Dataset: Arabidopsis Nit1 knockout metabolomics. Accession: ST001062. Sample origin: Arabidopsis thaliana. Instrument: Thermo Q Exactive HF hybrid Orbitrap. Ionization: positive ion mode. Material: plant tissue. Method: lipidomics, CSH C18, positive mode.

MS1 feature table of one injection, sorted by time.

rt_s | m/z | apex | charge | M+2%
730 | 1036.981 | 5.3e5 | 1 | -
730 | 614.575 | 8.9e5 | - | -
730 | 130.161 | 6.1e5 | - | -
730 | 920.917 | 2.4e6 | 1 | 22
730 | 975.888 | 7.8e5 | 1 | -
730 | 619.619 | 6.7e5 | 1 | -
731 | 397.383 | 8.7e5 | 1 | -
731 | 1077.012 | 6.3e5 | 1 | 53
732 | 478.390 | 5.4e6 | 1 | 7
732 | 150.027 | 5.2e6 | - | -
732 | 986.963 | 1.9e6 | 1 | 23
732 | 687.682 | 1.5e6 | 1 | -
732 | 545.509 | 1.2e6 | 1 | -
732 | 749.697 | 1.1e6 | 1 | -
732 | 621.525 | 1.0e6 | - | -
732 | 984.948 | 8.4e5 | 1 | -
732 | 924.706 | 8.1e5 | 1 | -
732 | 958.932 | 6.9e5 | 1 | -
732 | 462.857 | 6.8e5 | 2 | -
732 | 716.672 | 5.5e5 | 1 | -
732 | 451.358 | 5.5e5 | 1 | -
733 | 1091.027 | 1.0e6 | 1 | 44
733 | 1038.004 | 8.5e5 | - | -
733 | 1037.001 | 8.1e5 | - | -
733 | 339.305 | 5.6e5 | - | -
734 | 1065.011 | 7.3e5 | 1 | -
734 | 214.080 | 2.0e6 | - | -
734 | 1038.996 | 4.6e6 | 1 | 31
734 | 613.572 | 2.5e6 | 1 | 10
734 | 1003.919 | 5.8e5 | 1 | -
735 | 1079.028 | 2.0e6 | 1 | 45
735 | 211.194 | 1.5e6 | - | -
735 | 948.948 | 1.3e6 | - | -
736 | 131.163 | 3.8e6 | - | -
736 | 988.980 | 7.2e5 | 1 | -
736 | 397.383 | 6.2e5 | - | -
737 | 1026.995 | 3.8e6 | 1 | 40
737 | 850.618 | 2.0e6 | 1 | -
737 | 225.209 | 1.1e6 | - | -
738 | 627.572 | 8.2e5 | 1 | -
